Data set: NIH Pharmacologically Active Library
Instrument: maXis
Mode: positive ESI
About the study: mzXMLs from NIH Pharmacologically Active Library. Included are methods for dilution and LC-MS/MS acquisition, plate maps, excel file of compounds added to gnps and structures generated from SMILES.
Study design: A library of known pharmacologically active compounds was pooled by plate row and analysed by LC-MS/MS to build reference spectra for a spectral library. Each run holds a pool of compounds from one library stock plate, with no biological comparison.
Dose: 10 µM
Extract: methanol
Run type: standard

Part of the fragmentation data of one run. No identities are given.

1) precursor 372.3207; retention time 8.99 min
138.087,11
226.156,11
244.165,12
245.177,19
356.289,57
357.167,11
357.294,25
370.314,15
370.351,12
372.326,100

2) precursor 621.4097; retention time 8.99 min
211.246,12
221.200,14
301.075,12
317.064,14
333.062,11
411.206,13
454.206,12
480.569,14
619.399,23
621.413,100

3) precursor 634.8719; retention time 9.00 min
108.078,30
114.982,31
123.097,31
158.964,100
226.948,66
296.085,30
372.906,31
383.286,32
631.445,34
632.440,34

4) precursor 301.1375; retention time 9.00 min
54.924,38
147.106,39
158.096,34
184.113,59
210.124,46
211.130,34
212.145,40
212.237,100
240.165,34
260.232,33

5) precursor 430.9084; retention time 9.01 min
151.008,54
158.967,76
159.961,48
195.944,49
226.954,82
229.204,49
372.222,46
428.389,100
429.307,63
429.323,61

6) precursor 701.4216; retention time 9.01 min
158.965,37
226.950,60
355.064,32
589.299,47
629.348,49
644.356,100
645.359,96
646.365,42
647.342,35
701.430,49

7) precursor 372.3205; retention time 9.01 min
200.932,15
210.128,15
216.934,16
227.163,16
227.184,17
245.183,15
329.259,17
356.298,36
364.228,15
372.325,100

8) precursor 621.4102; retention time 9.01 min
88.874,10
158.967,9
242.847,10
329.151,9
463.540,11
510.275,17
511.272,12
618.891,10
619.404,23
621.417,100

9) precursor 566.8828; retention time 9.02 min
158.964,32
202.048,27
226.949,31
313.218,22
362.250,22
369.168,25
425.195,24
563.378,83
564.370,100
565.362,29

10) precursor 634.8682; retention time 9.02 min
158.963,40
226.947,100
227.118,14
311.315,15
362.085,14
521.377,14
551.366,14
591.451,15
631.112,14
632.439,14

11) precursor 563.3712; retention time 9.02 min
109.103,41
158.962,76
201.127,36
226.951,100
289.996,40
299.234,38
519.359,41
561.362,48
561.397,80
561.497,53

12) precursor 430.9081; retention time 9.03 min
90.976,74
151.143,47
158.961,100
184.892,58
187.051,52
226.948,49
240.181,46
268.113,49
400.345,47
428.246,76

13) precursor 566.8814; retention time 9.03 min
137.841,39
158.962,88
189.175,46
226.949,88
227.962,41
302.992,38
526.402,42
564.372,100
564.410,79
565.315,40

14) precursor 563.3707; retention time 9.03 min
158.964,24
209.163,13
226.953,24
321.165,14
456.024,13
503.308,14
560.491,17
561.383,19
561.483,29
563.376,100

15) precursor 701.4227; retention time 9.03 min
141.094,15
158.966,26
187.070,14
226.951,100
294.939,14
362.927,17
444.113,14
645.361,15
646.370,19
701.430,22

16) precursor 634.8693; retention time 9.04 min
122.095,51
129.995,27
158.816,32
158.963,100
226.949,55
233.132,28
283.184,31
519.457,28
523.324,44
551.361,41

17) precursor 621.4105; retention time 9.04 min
137.104,13
166.087,11
197.983,13
311.293,16
416.112,11
454.212,15
498.399,12
619.401,17
619.484,11
621.414,100

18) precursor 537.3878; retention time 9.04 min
119.089,61
128.953,69
129.989,61
318.805,64
357.258,64
369.198,90
494.352,76
495.360,100
534.448,64
535.401,66

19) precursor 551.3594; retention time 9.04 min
107.962,42
114.011,39
122.093,43
297.347,41
298.343,76
519.484,43
548.340,47
549.336,44
549.407,41
551.354,100

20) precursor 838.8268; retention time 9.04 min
158.966,19
161.024,20
202.040,23
226.949,100
299.179,20
344.012,20
356.077,30
475.174,19
482.780,19
836.550,30

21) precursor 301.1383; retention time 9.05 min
105.072,51
165.989,43
183.101,52
185.117,59
210.128,53
212.235,86
254.190,46
284.203,45
287.227,43
299.216,100

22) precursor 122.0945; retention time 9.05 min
48.997,9
63.890,10
64.078,13
89.036,17
92.050,21
106.064,100
107.072,51
108.074,29
109.080,9
122.096,23

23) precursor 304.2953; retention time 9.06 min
91.054,39
99.914,28
102.997,25
120.077,22
182.100,25
212.232,100
213.236,22
232.173,25
273.143,22
304.294,35

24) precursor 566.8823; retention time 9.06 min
100.975,28
147.113,27
155.091,25
158.964,100
159.027,25
226.952,80
252.112,26
485.399,26
563.372,51
564.377,30

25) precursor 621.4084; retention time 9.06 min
138.091,58
155.049,58
216.915,65
248.052,59
249.053,66
340.361,65
454.233,75
510.278,95
577.445,100
619.402,67

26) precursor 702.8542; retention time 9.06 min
117.921,17
158.965,41
194.904,18
226.951,100
228.157,15
495.256,17
497.262,15
610.847,16
645.366,44
646.368,29

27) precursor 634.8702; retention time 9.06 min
110.973,34
122.096,47
158.962,57
191.181,37
209.157,34
226.955,100
283.247,36
454.300,39
579.386,34
587.385,36

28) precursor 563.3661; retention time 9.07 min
158.962,47
160.078,30
221.229,27
226.948,100
345.198,28
523.382,44
524.411,47
561.359,33
561.389,53
561.494,28

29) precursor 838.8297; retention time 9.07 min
95.986,18
158.967,28
176.140,20
226.950,100
335.927,18
341.286,16
362.927,43
363.120,15
430.915,21
718.217,17

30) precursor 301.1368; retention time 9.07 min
85.104,62
169.086,72
173.043,66
184.108,48
185.116,51
211.139,58
212.232,100
229.138,49
242.193,55
287.156,49
